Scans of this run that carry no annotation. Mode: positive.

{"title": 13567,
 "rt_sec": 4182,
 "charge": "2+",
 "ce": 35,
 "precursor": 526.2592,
 "mzs": [886.380, 735.364, 887.561, 787.323, 471.188, 317.257, 166.152, 562.399, 443.646, 740.632, 809.569, 806.164, 491.380, 570.483, 427.461, 441.321, 806.818, 717.332, 418.076, 507.418, 638.456, 641.483, 600.991, 514.638, 265.113, 583.968, 508.508, 788.585, 246.430, 561.723, 279.317, 358.801, 301.943, 355.690, 869.821, 787.930],
 "intensities": [1000, 982, 168, 123, 120, 116, 106, 101, 93, 90, 87, 76, 72, 67, 67, 66, 55, 55, 52, 49, 48, 47, 45, 45, 37, 35, 34, 34, 34, 32, 30, 30, 28, 28, 26, 25]}

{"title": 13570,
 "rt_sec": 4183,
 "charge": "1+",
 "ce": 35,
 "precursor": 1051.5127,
 "mzs": [1027.112, 1032.489, 920.045, 809.842, 1036.698, 1021.455, 952.597, 742.627, 789.668, 990.663, 445.977, 409.371, 737.693, 509.246, 885.494, 936.703, 735.114],
 "intensities": [1000, 904, 651, 560, 443, 397, 392, 304, 294, 229, 213, 199, 199, 198, 179, 131, 108]}

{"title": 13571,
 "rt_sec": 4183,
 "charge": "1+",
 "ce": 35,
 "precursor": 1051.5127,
 "mzs": [735.407, 887.452, 806.476, 491.378, 570.316, 931.479, 788.367, 1036.510, 816.729, 974.130, 643.674, 970.672, 880.073, 770.740, 736.135, 909.711, 717.371],
 "intensities": [1000, 489, 240, 155, 89, 48, 47, 44, 44, 42, 36, 34, 34, 32, 27, 24, 22]}

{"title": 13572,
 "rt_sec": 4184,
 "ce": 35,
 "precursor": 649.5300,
 "mzs": [184.080, 631.556, 613.153, 622.433, 587.412, 606.060, 283.008, 563.084, 459.223, 559.345, 608.119, 410.263, 567.192, 561.668, 604.251],
 "intensities": [1000, 745, 329, 288, 251, 203, 191, 162, 132, 132, 107, 107, 99, 88, 43]}

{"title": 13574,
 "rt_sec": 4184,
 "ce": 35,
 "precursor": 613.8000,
 "mzs": [469.678, 466.679, 595.733, 285.228, 281.223, 553.465, 572.557, 309.203, 525.871, 561.208, 431.941, 379.079, 578.215, 584.898, 581.259, 478.277, 514.124, 413.155, 526.484, 511.456, 544.355, 411.419, 377.233, 529.946, 251.798, 563.488, 464.817, 304.094, 584.055, 332.210, 453.417, 554.293, 266.012],
 "intensities": [1000, 881, 670, 658, 646, 621, 615, 594, 584, 558, 549, 520, 457, 419, 419, 412, 394, 375, 374, 292, 256, 245, 242, 230, 216, 210, 204, 183, 166, 166, 166, 141, 128]}

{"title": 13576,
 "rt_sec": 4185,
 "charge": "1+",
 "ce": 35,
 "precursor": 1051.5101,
 "mzs": [735.410, 887.627, 491.240, 562.270, 1006.910, 788.577, 809.690, 595.390, 471.337, 321.842],
 "intensities": [1000, 960, 209, 205, 195, 177, 177, 92, 82, 67]}

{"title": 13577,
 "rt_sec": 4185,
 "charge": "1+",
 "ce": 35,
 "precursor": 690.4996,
 "mzs": [549.537, 643.825, 477.173, 583.705, 671.813, 539.756, 581.909, 682.286, 523.241, 636.061, 672.556, 499.219],
 "intensities": [1000, 47, 42, 35, 32, 30, 27, 27, 27, 23, 23, 20]}

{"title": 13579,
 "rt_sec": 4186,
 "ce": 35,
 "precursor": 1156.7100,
 "mzs": [791.372, 1143.673, 1101.041, 941.229, 725.809, 1102.160, 682.595, 340.258, 460.512, 1021.873, 1007.575],
 "intensities": [1000, 823, 491, 420, 356, 348, 331, 311, 280, 186, 124]}

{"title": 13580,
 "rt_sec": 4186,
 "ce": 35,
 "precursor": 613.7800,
 "mzs": [525.970, 552.440, 568.577, 596.359, 554.327, 419.012, 385.457, 595.393, 577.459, 411.281, 366.334, 356.168, 466.238, 539.761, 195.209, 567.556, 543.691, 446.263, 559.630, 421.235, 402.928, 384.199, 437.271, 360.203, 414.353, 420.194, 432.157, 515.176, 531.255, 332.848, 569.620],
 "intensities": [1000, 769, 608, 479, 441, 436, 369, 362, 281, 257, 251, 239, 235, 215, 203, 185, 180, 150, 144, 129, 126, 120, 114, 109, 108, 103, 97, 96, 90, 60, 37]}

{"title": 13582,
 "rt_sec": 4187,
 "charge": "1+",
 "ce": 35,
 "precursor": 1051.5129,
 "mzs": [735.516, 887.496, 1009.000, 806.487, 570.422, 491.279, 788.308, 859.601, 788.908, 1033.554, 869.593, 463.525, 745.408, 935.935, 344.217, 787.641, 1036.030, 1034.567, 305.127, 695.610, 562.457, 544.429, 618.395, 693.040, 740.419, 455.467, 920.681, 379.149],
 "intensities": [1000, 468, 221, 196, 104, 97, 79, 69, 64, 59, 43, 36, 34, 31, 30, 27, 25, 25, 24, 23, 23, 23, 22, 22, 21, 21, 20, 20]}

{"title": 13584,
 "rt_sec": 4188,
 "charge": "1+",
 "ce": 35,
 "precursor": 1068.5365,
 "mzs": [1050.273, 1020.327, 1064.259, 742.742, 940.483, 574.478, 947.287, 965.140, 369.324, 401.703, 1056.017, 845.288, 846.020],
 "intensities": [1000, 915, 856, 749, 546, 512, 467, 450, 327, 325, 289, 224, 184]}

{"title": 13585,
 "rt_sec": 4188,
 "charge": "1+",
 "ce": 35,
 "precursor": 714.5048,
 "mzs": [573.585, 695.626, 676.325, 541.468, 672.540, 659.232, 627.845, 519.693, 696.807, 577.772, 677.565],
 "intensities": [1000, 95, 92, 69, 46, 40, 40, 39, 29, 28, 26]}

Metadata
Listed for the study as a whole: food metagenome, blank sample
Mass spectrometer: LTQ-FT (Thermo Fisher Scientific)
Sample: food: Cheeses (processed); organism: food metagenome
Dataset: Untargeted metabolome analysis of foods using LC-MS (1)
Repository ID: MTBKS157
